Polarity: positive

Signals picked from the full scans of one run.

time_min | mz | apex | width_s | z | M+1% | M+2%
14.77 | 433.241 | 1.2e1 | 5 | - | - | -
14.77 | 450.315 | 1.1e1 | 3 | - | - | -
14.78 | 687.130 | 1.1e1 | 5 | - | - | -
14.78 | 114.013 | 1.1e1 | 4 | - | - | -
14.79 | 302.983 | 2.6e1 | 4 | - | - | -
14.79 | 269.100 | 1.8e1 | 5 | - | - | -
14.79 | 622.621 | 1.8e1 | 6 | - | - | -
14.79 | 560.522 | 1.8e1 | 6 | - | - | -
14.79 | 492.455 | 1.7e1 | 7 | - | - | -
14.79 | 639.118 | 1.7e1 | 3 | - | - | -
14.79 | 484.481 | 1.6e1 | 6 | - | - | -
14.80 | 539.546 | 7.1e0 | 4 | - | - | -
14.80 | 707.491 | 6.2e0 | 4 | - | - | -
14.82 | 524.516 | 1.8e1 | 5 | - | - | -
14.82 | 596.593 | 1.1e1 | 6 | - | - | -
14.82 | 927.243 | 1.0e1 | 10 | - | - | -
14.82 | 544.507 | 6.1e0 | 3 | - | - | -
14.82 | 142.993 | 3.1e1 | 5 | - | - | -
14.82 | 114.019 | 1.3e1 | 6 | - | - | -
14.83 | 223.989 | 3.9e1 | 17 | - | - | -
14.83 | 182.192 | 1.6e1 | 4 | - | - | -
14.83 | 154.973 | 1.2e1 | 3 | - | - | -
14.83 | 598.492 | 9.1e0 | 4 | - | - | -
14.84 | 165.995 | 2.1e1 | 3 | - | - | -
14.84 | 483.280 | 2.0e1 | 4 | - | - | -
14.84 | 540.542 | 1.4e1 | 4 | - | - | -
14.84 | 632.610 | 1.4e1 | 3 | - | - | -
14.84 | 244.888 | 1.2e1 | 6 | - | - | -
14.84 | 100.962 | 1.0e1 | 10 | - | - | -
14.84 | 124.957 | 7.1e0 | 3 | - | - | -
14.85 | 453.788 | 2.3e1 | 6 | - | - | -
14.85 | 534.497 | 1.9e1 | 9 | - | - | -
14.85 | 449.258 | 1.9e1 | 6 | - | - | -
14.85 | 568.585 | 1.7e1 | 3 | - | - | -
14.85 | 271.591 | 8.1e0 | 4 | - | - | -
14.86 | 245.887 | 3.0e1 | 6 | - | - | -
14.86 | 548.522 | 2.0e1 | 5 | - | - | -
14.86 | 290.608 | 1.7e1 | 4 | - | - | -
14.86 | 578.573 | 1.3e1 | 4 | - | - | -
14.86 | 504.445 | 1.3e1 | 4 | - | - | -
14.87 | 580.214 | 1.6e1 | 5 | - | - | -
14.87 | 125.974 | 9.3e0 | 5 | - | - | -
14.87 | 554.545 | 2.1e1 | 3 | - | - | -
14.87 | 660.628 | 1.6e1 | 3 | - | - | -
14.87 | 715.169 | 1.3e1 | 4 | - | - | -
14.87 | 495.472 | 1.0e1 | 4 | - | - | -
14.87 | 928.256 | 9.1e0 | 6 | - | - | -
14.88 | 270.099 | 4.7e1 | 9 | - | - | -
14.88 | 508.485 | 1.9e1 | 6 | - | - | -
14.88 | 580.584 | 1.7e1 | 5 | - | - | -
14.88 | 101.010 | 1.3e1 | 13 | - | - | -
14.88 | 188.975 | 6.1e0 | 5 | - | - | -
14.89 | 541.194 | 4.6e1 | 25 | - | - | -
14.89 | 537.199 | 3.8e1 | 8 | - | - | -
14.89 | 507.261 | 2.3e1 | 6 | - | - | -
14.89 | 271.100 | 2.2e1 | 6 | - | - | -
14.89 | 117.962 | 1.7e1 | 7 | - | - | -
14.89 | 521.488 | 1.0e1 | 5 | - | - | -
14.89 | 635.640 | 8.1e0 | 3 | - | - | -
14.89 | 611.630 | 8.1e0 | 6 | - | - | -
14.89 | 399.321 | 8.1e0 | 5 | - | - | -
14.89 | 511.212 | 6.1e0 | 4 | - | - | -
14.90 | 101.072 | 3.0e1 | 4 | - | - | -
14.90 | 507.273 | 2.7e1 | 5 | - | - | -
14.90 | 286.909 | 1.8e1 | 9 | - | - | -
14.90 | 289.897 | 6.7e0 | 6 | - | - | -
14.91 | 142.986 | 3.1e1 | 4 | - | - | -
14.91 | 482.479 | 1.8e1 | 2 | - | - | -
14.91 | 101.013 | 1.7e1 | 7 | - | - | -
14.91 | 485.286 | 1.5e1 | 9 | - | - | -
14.91 | 658.502 | 5.1e0 | 3 | - | - | -
14.92 | 146.981 | 2.1e1 | 10 | - | - | -
14.92 | 290.619 | 1.6e1 | 9 | - | - | -
14.92 | 468.440 | 1.5e1 | 3 | - | - | -
14.92 | 433.231 | 1.2e1 | 9 | - | - | -
14.92 | 607.588 | 1.1e1 | 4 | - | - | -
14.93 | 142.992 | 2.6e1 | 4 | - | - | -
14.93 | 518.470 | 1.6e1 | 6 | - | - | -
14.93 | 335.279 | 7.1e0 | 5 | - | - | -
14.93 | 578.187 | 1.8e1 | 4 | - | - | -
14.94 | 538.536 | 2.8e1 | 7 | - | - | -
14.94 | 258.898 | 1.5e1 | 2 | - | - | -
14.94 | 650.659 | 1.4e1 | 4 | - | - | -
14.94 | 641.140 | 9.1e0 | 2 | - | - | -
14.95 | 522.502 | 2.4e1 | 5 | - | - | -
14.95 | 588.546 | 2.1e1 | 4 | - | - | -
14.95 | 632.605 | 2.0e1 | 5 | - | - | -
14.95 | 576.538 | 1.7e1 | 3 | - | - | -
14.95 | 137.969 | 1.1e1 | 4 | - | - | -
14.95 | 644.615 | 1.0e1 | 7 | - | - | -
14.95 | 652.652 | 8.3e0 | 5 | - | - | -
14.96 | 506.467 | 2.3e1 | 6 | - | - | -
14.96 | 578.571 | 2.3e1 | 4 | - | - | -
14.96 | 496.486 | 2.2e1 | 8 | - | - | -
14.96 | 244.887 | 1.6e1 | 6 | - | - | -
14.96 | 636.650 | 1.6e1 | 2 | - | - | -
14.96 | 610.632 | 1.3e1 | 4 | - | - | -
14.96 | 687.129 | 1.0e1 | 2 | - | - | -
14.97 | 270.095 | 4.2e1 | 3 | - | - | -
14.97 | 284.918 | 3.5e1 | 6 | - | - | -
14.97 | 185.997 | 1.2e1 | 3 | - | - | -
14.97 | 535.498 | 1.1e1 | 5 | - | - | -
14.97 | 617.462 | 1.0e1 | 5 | - | - | -
14.98 | 284.912 | 3.6e1 | 8 | - | - | -
14.98 | 564.540 | 2.2e1 | 7 | - | - | -
14.98 | 596.636 | 1.6e1 | 5 | - | - | -
14.99 | 520.482 | 2.3e1 | 5 | - | - | -
14.99 | 167.986 | 1.5e1 | 6 | - | - | -
14.99 | 110.520 | 1.5e1 | 11 | - | - | -
15.00 | 113.967 | 4.8e1 | 8 | - | - | -
15.00 | 534.500 | 2.5e1 | 6 | - | - | -
15.00 | 336.322 | 1.4e1 | 5 | - | - | -
15.00 | 616.587 | 1.3e1 | 7 | - | - | -
15.00 | 543.198 | 1.3e1 | 5 | - | - | -
15.01 | 506.265 | 2.1e1 | 9 | - | - | -
15.01 | 109.518 | 8.7e0 | 8 | - | - | -
15.01 | 577.563 | 8.1e0 | 4 | - | - | -
15.02 | 100.957 | 2.0e1 | 5 | - | - | -
15.02 | 560.521 | 1.9e1 | 6 | - | - | -
15.02 | 380.329 | 9.1e0 | 4 | - | - | -
15.03 | 163.992 | 2.0e1 | 5 | - | - | -
15.03 | 456.439 | 7.1e0 | 4 | - | - | -
15.04 | 313.909 | 2.7e1 | 6 | - | - | -
15.04 | 182.193 | 1.5e1 | 6 | - | - | -
15.04 | 158.963 | 3.2e1 | 6 | - | - | -
15.04 | 550.534 | 2.5e1 | 7 | - | - | -
15.04 | 594.596 | 2.0e1 | 4 | - | - | -
15.04 | 532.478 | 2.0e1 | 3 | - | - | -
15.04 | 335.162 | 1.6e1 | 4 | - | - | -
15.04 | 494.465 | 1.6e1 | 3 | - | - | -
15.04 | 113.517 | 1.5e1 | 4 | - | - | -
15.05 | 337.174 | 3.9e1 | 3 | - | - | -
15.05 | 256.919 | 1.9e1 | 4 | - | - | -
15.05 | 125.973 | 1.7e1 | 4 | - | - | -
15.05 | 540.199 | 1.6e1 | 4 | - | - | -
15.06 | 660.630 | 1.3e1 | 8 | - | - | -
15.06 | 337.267 | 1.2e1 | 10 | - | - | -
15.07 | 482.470 | 1.9e1 | 6 | - | - | -
15.07 | 633.619 | 9.1e0 | 4 | - | - | -
15.08 | 546.500 | 2.2e1 | 4 | - | - | -
15.08 | 137.966 | 1.6e1 | 5 | - | - | -
15.08 | 429.320 | 9.1e0 | 4 | - | - | -
15.09 | 582.583 | 2.2e1 | 4 | - | - | -
15.09 | 648.658 | 1.4e1 | 2 | - | - | -
15.09 | 508.479 | 2.3e1 | 4 | - | - | -
15.09 | 112.973 | 1.2e1 | 8 | - | - | -
15.10 | 100.960 | 3.0e1 | 25 | - | - | -
15.10 | 146.985 | 2.2e1 | 4 | - | - | -
15.10 | 554.562 | 1.9e1 | 4 | - | - | -
15.10 | 185.991 | 1.9e1 | 4 | - | - | -
15.10 | 103.957 | 1.7e1 | 6 | - | - | -
15.10 | 698.647 | 9.1e0 | 5 | - | - | -
15.10 | 676.676 | 6.1e0 | 4 | - | - | -
15.11 | 117.962 | 2.8e1 | 11 | - | - | -
15.11 | 606.596 | 2.1e1 | 4 | - | - | -
15.11 | 574.526 | 2.1e1 | 6 | - | - | -
15.11 | 112.085 | 1.2e1 | 8 | - | - | -
15.13 | 525.529 | 1.6e1 | 7 | - | - | -
15.13 | 124.964 | 1.6e1 | 5 | - | - | -
15.13 | 498.514 | 1.5e1 | 3 | - | - | -
15.13 | 630.592 | 1.3e1 | 5 | - | - | -
15.13 | 518.464 | 1.1e1 | 7 | - | - | -
15.14 | 538.537 | 3.4e1 | 4 | - | - | -
15.14 | 524.512 | 2.4e1 | 6 | - | - | -
15.14 | 526.425 | 1.0e1 | 4 | - | - | -
15.15 | 284.915 | 4.2e1 | 13 | - | - | -
15.15 | 566.567 | 3.0e1 | 3 | - | - | -
15.15 | 512.504 | 2.1e1 | 5 | - | - | -
15.15 | 551.540 | 1.9e1 | 7 | - | - | -
15.15 | 538.194 | 1.6e1 | 3 | - | - | -
15.15 | 524.521 | 3.0e1 | 7 | - | - | -
15.15 | 102.510 | 1.5e1 | 12 | - | - | -
15.15 | 623.646 | 1.3e1 | 4 | - | - | -
15.15 | 570.587 | 1.1e1 | 8 | - | - | -
15.16 | 505.260 | 4.1e1 | 7 | - | - | -
15.16 | 536.511 | 3.2e1 | 8 | - | - | -
15.16 | 562.527 | 2.9e1 | 5 | - | - | -
15.16 | 608.615 | 2.8e1 | 4 | - | - | -
15.16 | 313.909 | 2.7e1 | 4 | - | - | -
15.16 | 156.994 | 2.3e1 | 5 | - | - | -
15.16 | 648.653 | 1.8e1 | 2 | - | - | -
15.16 | 624.629 | 1.7e1 | 6 | - | - | -
15.16 | 532.470 | 1.7e1 | 3 | - | - | -
15.16 | 540.205 | 1.3e1 | 4 | - | - | -
15.16 | 702.684 | 7.6e0 | 7 | - | - | -
15.17 | 101.509 | 4.7e1 | 28 | - | - | -
15.17 | 109.520 | 1.3e1 | 5 | - | - | -
15.17 | 131.534 | 1.0e1 | 3 | - | - | -
15.18 | 538.525 | 4.0e1 | 5 | - | - | -
15.19 | 241.888 | 4.6e1 | 15 | - | - | -
15.19 | 507.270 | 4.5e1 | 10 | - | - | -
15.19 | 114.015 | 3.4e1 | 19 | - | - | -
15.19 | 522.509 | 2.6e1 | 8 | - | - | -
15.19 | 554.547 | 2.5e1 | 10 | - | - | -
15.19 | 576.548 | 2.4e1 | 4 | - | - | -
15.19 | 592.572 | 2.2e1 | 5 | - | - | -
15.19 | 497.486 | 1.6e1 | 11 | - | - | -
15.19 | 111.280 | 1.2e1 | 6 | - | - | -
15.19 | 603.574 | 1.2e1 | 6 | - | - | -
15.19 | 126.958 | 6.1e0 | 5 | - | - | -
